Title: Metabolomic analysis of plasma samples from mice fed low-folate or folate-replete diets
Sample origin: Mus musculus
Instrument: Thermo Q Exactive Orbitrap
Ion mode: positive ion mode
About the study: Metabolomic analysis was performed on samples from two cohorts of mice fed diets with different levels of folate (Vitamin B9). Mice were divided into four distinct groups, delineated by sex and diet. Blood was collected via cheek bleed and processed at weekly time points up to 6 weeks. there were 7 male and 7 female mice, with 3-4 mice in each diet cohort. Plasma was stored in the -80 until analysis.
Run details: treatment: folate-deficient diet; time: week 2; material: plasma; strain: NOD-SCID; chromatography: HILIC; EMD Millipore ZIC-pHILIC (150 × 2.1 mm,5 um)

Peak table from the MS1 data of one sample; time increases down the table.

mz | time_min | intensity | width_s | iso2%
82.052 | 8.85 | 5.5e5 | 9 | -
122.070 | 8.87 | 4.6e5 | 7 | -
93.045 | 8.87 | 4.3e5 | 5 | -
790.995 | 8.89 | 1.2e6 | 14 | -
187.070 | 8.89 | 1.1e6 | 12 | -
714.135 | 8.89 | 1.1e6 | 13 | -
868.512 | 8.89 | 1.1e6 | 9 | -
683.223 | 8.89 | 1.1e6 | 8 | -
791.050 | 8.89 | 9.8e5 | 10 | -
750.144 | 8.89 | 8.5e5 | 7 | -
284.106 | 8.89 | 8.1e5 | 15 | -
968.695 | 8.89 | 6.8e5 | 9 | -
750.346 | 8.91 | 1.1e6 | 17 | -
95.060 | 8.91 | 1.1e6 | 118 | -
834.883 | 8.91 | 9.1e5 | 12 | -
681.857 | 8.91 | 6.5e5 | 18 | -
156.128 | 8.91 | 6.2e5 | 20 | -
72.055 | 8.93 | 8.2e5 | 9 | -
135.096 | 8.93 | 6.3e5 | 20 | -
744.773 | 8.93 | 6.3e5 | 16 | -
970.140 | 8.93 | 5.7e5 | 9 | -
873.276 | 8.95 | 1.0e6 | 13 | -
515.212 | 8.95 | 8.0e5 | 7 | -
86.096 | 8.95 | 6.2e5 | 12 | -
117.076 | 8.95 | 5.9e5 | 18 | -
787.809 | 8.95 | 5.6e5 | 9 | -
715.804 | 8.97 | 1.3e6 | 13 | -
787.863 | 8.97 | 1.2e6 | 7 | -
751.294 | 8.97 | 1.1e6 | 20 | -
258.001 | 8.97 | 8.7e5 | 13 | -
115.050 | 8.97 | 8.2e5 | 10 | -
221.018 | 8.97 | 7.4e5 | 8 | -
715.710 | 8.97 | 6.7e5 | 18 | -
469.197 | 8.97 | 3.9e5 | 8 | -
468.141 | 8.99 | 1.2e6 | 12 | -
750.440 | 8.99 | 9.7e5 | 18 | -
747.244 | 8.99 | 9.5e5 | 12 | -
112.087 | 8.99 | 9.5e5 | 108 | -
258.092 | 8.99 | 7.9e5 | 15 | -
87.079 | 8.99 | 7.8e5 | 12 | -
258.216 | 8.99 | 5.9e5 | 13 | -
361.087 | 8.99 | 4.4e5 | 12 | -
170.096 | 8.99 | 4.4e5 | 85 | -
445.162 | 9.01 | 6.2e5 | 17 | -
968.916 | 9.01 | 5.8e5 | 10 | -
785.313 | 9.01 | 5.5e5 | 8 | -
683.132 | 9.03 | 8.2e5 | 15 | -
132.095 | 9.03 | 7.9e5 | 10 | -
74.068 | 9.03 | 3.0e5 | 16 | -
744.870 | 9.05 | 8.2e5 | 8 | -
789.413 | 9.05 | 5.9e5 | 12 | -
114.055 | 9.05 | 5.1e5 | 13 | -
318.165 | 9.05 | 3.3e5 | 7 | -
318.129 | 9.07 | 1.0e6 | 15 | -
714.423 | 9.07 | 8.1e5 | 15 | -
968.584 | 9.07 | 7.3e5 | 9 | -
681.811 | 9.09 | 1.0e6 | 8 | -
873.424 | 9.09 | 8.2e5 | 6 | -
758.215 | 9.09 | 4.5e5 | 8 | -
385.003 | 9.09 | 4.1e5 | 16 | -
653.562 | 9.10 | 1.1e6 | 7 | -
252.078 | 9.10 | 8.8e5 | 9 | -
823.014 | 9.10 | 8.4e5 | 14 | -
156.070 | 9.10 | 7.8e5 | 9 | -
683.407 | 9.10 | 6.3e5 | 12 | -
749.842 | 9.10 | 5.8e5 | 13 | -
435.057 | 9.10 | 2.8e5 | 7 | -
495.075 | 9.12 | 9.9e5 | 10 | -
186.106 | 9.12 | 7.9e5 | 10 | -
787.712 | 9.12 | 5.9e5 | 9 | -
494.079 | 9.12 | 4.9e5 | 9 | -
157.083 | 9.12 | 3.5e5 | 12 | -
790.619 | 9.12 | 3.5e5 | 8 | -
84.285 | 9.12 | 3.1e5 | 14 | -
715.854 | 9.14 | 1.1e6 | 14 | -
383.115 | 9.14 | 7.7e5 | 9 | -
247.129 | 9.14 | 6.9e5 | 8 | -
323.000 | 9.14 | 6.7e5 | 10 | -
744.918 | 9.14 | 6.4e5 | 5 | -
406.079 | 9.14 | 6.1e5 | 13 | -
751.444 | 9.14 | 5.8e5 | 20 | -
744.775 | 9.14 | 5.0e5 | 10 | -
221.063 | 9.14 | 4.7e5 | 8 | -
145.050 | 9.14 | 4.0e5 | 9 | -
814.625 | 9.14 | 3.8e5 | 16 | -
419.080 | 9.14 | 3.6e5 | 6 | -
82.052 | 9.14 | 3.2e5 | 6 | -
762.590 | 9.16 | 8.6e5 | 37 | -
682.039 | 9.16 | 8.4e5 | 9 | -
469.079 | 9.16 | 7.3e5 | 17 | -
675.135 | 9.16 | 6.2e5 | 7 | -
219.026 | 9.16 | 6.0e5 | 9 | -
228.098 | 9.16 | 5.1e5 | 8 | -
487.089 | 9.16 | 4.7e5 | 10 | -
212.106 | 9.16 | 4.1e5 | 10 | -
335.095 | 9.16 | 3.5e5 | 10 | -
87.399 | 9.16 | 3.3e5 | 219 | -
571.165 | 9.16 | 2.6e5 | 7 | -
249.144 | 9.18 | 8.9e5 | 8 | -
970.250 | 9.18 | 6.9e5 | 9 | -
